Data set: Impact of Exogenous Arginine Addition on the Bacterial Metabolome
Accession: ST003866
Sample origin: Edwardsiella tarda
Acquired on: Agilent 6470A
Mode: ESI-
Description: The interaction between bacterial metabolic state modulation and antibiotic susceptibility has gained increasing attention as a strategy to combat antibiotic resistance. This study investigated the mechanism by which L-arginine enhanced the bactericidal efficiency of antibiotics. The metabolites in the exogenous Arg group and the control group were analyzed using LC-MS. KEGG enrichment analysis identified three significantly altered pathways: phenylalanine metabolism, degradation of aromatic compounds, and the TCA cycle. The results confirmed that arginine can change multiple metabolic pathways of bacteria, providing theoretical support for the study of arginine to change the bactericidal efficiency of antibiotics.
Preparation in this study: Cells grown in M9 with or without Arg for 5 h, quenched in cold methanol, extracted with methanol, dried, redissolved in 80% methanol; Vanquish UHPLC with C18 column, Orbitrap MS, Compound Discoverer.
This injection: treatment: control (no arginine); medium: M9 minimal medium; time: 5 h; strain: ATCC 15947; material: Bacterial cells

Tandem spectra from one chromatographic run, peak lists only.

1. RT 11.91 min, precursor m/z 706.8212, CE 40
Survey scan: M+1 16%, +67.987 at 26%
  Peak m/z       Int.
   59.8871          5
   78.9579          5
  146.9601         46
  164.9261          7
  174.9551        100
  267.2325          8
  304.9130         39
  343.7852          5
  347.4198          5
  386.2809          5
  434.8716         52
  453.4883          5
  502.8613         11
  695.1932          5

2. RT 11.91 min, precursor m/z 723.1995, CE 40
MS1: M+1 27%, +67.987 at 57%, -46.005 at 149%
  Peak m/z       Int.
   78.9580         29
  110.9836         11
  136.9300          9
  146.9603         58
  164.9259         25
  167.0105         16
  174.9549        100
  178.2112         10
  221.2097         44
  231.2016          9
  252.1793         11
  296.9678         12
  304.9134         65
  395.2094         13
  425.2238         21
  434.8727         12
  677.1972         69

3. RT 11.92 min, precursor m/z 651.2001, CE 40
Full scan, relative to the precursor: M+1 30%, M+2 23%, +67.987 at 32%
  Peak m/z       Int.
   56.9276         10
   62.9630          9
   63.9609         12
   78.9577        100
  110.9841         12
  115.9190         18
  136.9306         25
  146.9604         21
  150.1457         11
  152.9945         31
  154.8966         63
  164.9261         47
  167.0107         20
  171.0059         16
  174.9555         59
  184.9081         28
  224.8694         15
  240.9341         22
  242.9445         15
  242.9979         11
  249.9276         12
  258.9460         17
  263.8564         10
  267.2332         16
  286.9400         28
  304.9130         23
  310.2623         11
  346.9550         11
  415.1945         44
  434.8733         18
  537.2073         39
  605.1927         33
  606.3745         12

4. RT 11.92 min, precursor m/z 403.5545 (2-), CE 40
  Peak m/z       Int.
   78.9578        100
   96.9056          4
   96.9682          7
  115.9202          4
  130.9425          7
  134.0461         29
  138.8494          3
  139.2895          3
  152.9945          9
  158.9242          8
  174.9550          7
  198.8866          5
  210.9987          5
  218.5947         13
  218.6219         20
  235.1830          3
  267.2326         65
  268.2375          5
  345.0143          3
  382.5504          5
  403.5560         11
  610.3700          4
  728.1498          5
  762.7804          3

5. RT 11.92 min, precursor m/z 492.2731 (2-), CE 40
  Peak m/z       Int.
   78.9578         25
  136.9311         16
  146.9597          6
  152.9946         37
  164.9258         42
  174.9553         16
  196.0372          8
  217.8224         15
  217.8487         44
  227.2000         44
  253.2173          6
  267.2323        100
  268.2370          7
  278.9141          5
  288.9376         16
  294.8844         22
  295.2637         62
  405.0399          5
  416.1952          7
  424.2497         18
  424.8399         23

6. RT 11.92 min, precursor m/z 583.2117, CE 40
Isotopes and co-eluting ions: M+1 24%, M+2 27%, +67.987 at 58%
  Peak m/z       Int.
   62.9630          7
   78.9577         65
  136.9309          8
  146.9602         31
  152.9944         10
  154.8973        100
  164.9261          7
  167.0099         15
  170.8921         26
  174.9550         69
  184.9078         40
  240.9348         69
  242.9432         22
  258.9453         88
  267.2325          9
  284.1642          7
  292.1054          7
  295.2636          7
  304.9124         11
  310.8574          8
  347.9442          6
  364.1078          7
  415.1932         14
  449.1543         24
  537.2073         86
  581.1401          8

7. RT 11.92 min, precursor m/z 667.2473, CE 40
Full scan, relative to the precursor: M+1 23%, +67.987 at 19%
  Peak m/z       Int.
   74.1027          5
   77.8805          7
   78.9577         17
   90.0493          5
   96.9565          5
  110.9835          8
  112.9843         21
  136.9312          9
  146.9600         10
  154.8971         15
  164.9259         18
  167.0106          8
  174.9547          8
  211.1414          6
  218.8918         20
  218.9187         30
  295.2641        100
  304.9146          9
  395.1094          6
  415.1940         16
  463.2804         50
  531.2687         31

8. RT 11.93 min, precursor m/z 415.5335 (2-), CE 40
  Peak m/z       Int.
   75.6594          5
   78.9579         82
  116.3944          5
  120.9611         18
  129.3077          5
  134.0465          7
  136.9314         21
  146.9604         16
  148.9554         42
  150.2034          5
  154.8974          8
  164.9273          6
  174.9554         20
  217.8997         51
  217.9264         17
  222.9242         12
  230.0569          5
  250.9203         25
  250.9952          8
  278.9142        100
  284.8594          6
  460.1761          6

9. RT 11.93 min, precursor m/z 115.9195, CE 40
  Peak m/z       Int.
   99.9245         37
  100.9248          2
  115.9196        100

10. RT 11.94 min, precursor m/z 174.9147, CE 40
  Peak m/z       Int.
  118.9651         34
  146.9603        100
  160.9758          3

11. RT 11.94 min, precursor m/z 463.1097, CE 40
  Peak m/z       Int.
   78.9578          3
  110.9838          2
  185.0206          3
  295.2640        100

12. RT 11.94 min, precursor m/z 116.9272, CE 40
  Peak m/z       Int.
   99.9245         17
  100.9246          3
  116.9276        100

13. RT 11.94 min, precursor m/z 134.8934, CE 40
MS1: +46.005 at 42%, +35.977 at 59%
  Peak m/z       Int.
   99.9244          5
  117.9171          2
  134.8936        100

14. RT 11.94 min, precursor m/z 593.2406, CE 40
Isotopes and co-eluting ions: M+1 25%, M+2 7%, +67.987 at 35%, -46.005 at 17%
  Peak m/z       Int.
   62.9628          5
   78.9578         72
   94.9891          2
  104.9734          5
  110.9840         23
  136.9309         18
  137.0000          3
  146.9596          5
  152.9947          4
  164.9261         50
  167.0104         56
  174.9551          8
  194.9366         19
  222.9685          3
  223.1343          3
  250.9639         16
  268.9743         63
  279.2328          4
  295.2653          9
  304.9149          4
  415.1926         46
  459.1820          5
  501.2312          9
  547.2351        100
  548.2380          7

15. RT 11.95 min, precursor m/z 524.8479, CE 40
  Peak m/z       Int.
   78.9577         36
  115.9192          6
  146.9600         29
  152.9945         35
  153.9982          6
  163.9001          4
  173.2033          5
  174.9550         61
  227.2014          6
  242.9429          8
  267.2320         11
  295.2641         42
  296.2675        100
  297.2701          8
  304.9146         18
  320.8866         18
  418.4329          5
  464.2854          9
  479.1770          6

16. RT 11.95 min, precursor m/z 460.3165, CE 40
  Peak m/z       Int.
   78.9578         57
  110.9747         54
  146.9604         53
  172.8837         36
  174.9554         76
  200.8800         53
  224.8498         56
  252.8784         32
  330.8392        100

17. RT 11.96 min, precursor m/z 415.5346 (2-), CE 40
  Peak m/z       Int.
   75.5713          5
   78.9578        100
  100.4607          5
  110.9750          7
  120.9610         11
  136.9312         11
  146.9608         10
  148.9564         30
  154.8976         23
  164.9264         16
  174.9555         18
  183.3217          6
  218.6218         24
  218.6488         19
  222.9247         10
  250.9203         15
  276.8438          6
  278.9138         74
  284.8554          9
  288.9363          7
  347.8274          7
  394.5330          8
  423.9901          5
  752.1173         10
  759.6019          6

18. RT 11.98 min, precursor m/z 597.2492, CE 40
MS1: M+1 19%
  Peak m/z       Int.
   51.0284          2
   78.9577          8
   79.9562          4
  110.9745        100
  126.1241          2
  152.9944          3
  168.9191          3
  174.9539          2
  267.2256          2
  268.8849          2
  295.2639         20
  330.8410          4
  460.7939          4
  463.2827          3
  597.2507          8

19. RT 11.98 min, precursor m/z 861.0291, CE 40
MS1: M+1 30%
  Peak m/z       Int.
   78.9580         34
  186.0365         20
  278.8240         19
  292.8109         52
  309.8147         30
  310.8201        100
  324.8005         95
  541.9010         23
  861.0396         60

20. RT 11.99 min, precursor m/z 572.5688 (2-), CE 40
  Peak m/z       Int.
   85.7894          6
  110.9743         19
  119.4151          6
  134.0460          7
  136.9315          7
  146.9602         24
  148.9562          7
  152.9950          6
  164.9263         13
  174.9550         59
  217.8482         18
  217.8872         20
  224.8452         13
  240.9336          9
  245.3766          6
  248.9016          6
  258.9480          7
  267.2325          9
  289.7783          7
  304.9137         17
  319.3372          6
  379.8704          7
  413.2517          6
  434.8736         14
  435.8775         12
  436.8699         16
  537.2094          9
  572.5688        100

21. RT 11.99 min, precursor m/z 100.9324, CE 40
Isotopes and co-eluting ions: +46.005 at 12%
  Peak m/z       Int.
   83.9294          1
   85.9996          4
  100.9322        100

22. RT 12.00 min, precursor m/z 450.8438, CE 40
  Peak m/z       Int.
   61.9871          4
   78.9578         22
  118.9650          3
  138.9285          2
  140.0108          5
  146.9601         21
  152.9948          5
  174.9549         29
  190.8519          5
  191.9460          5
  196.0372          5
  221.8683          8
  253.1857          4
  253.2170        100
  254.2192         10
  281.2472          3
  282.2517          4
  283.2267          3
  304.9142         25
  314.8562          4
  320.8101          6
  321.9044          5
  363.7764          2
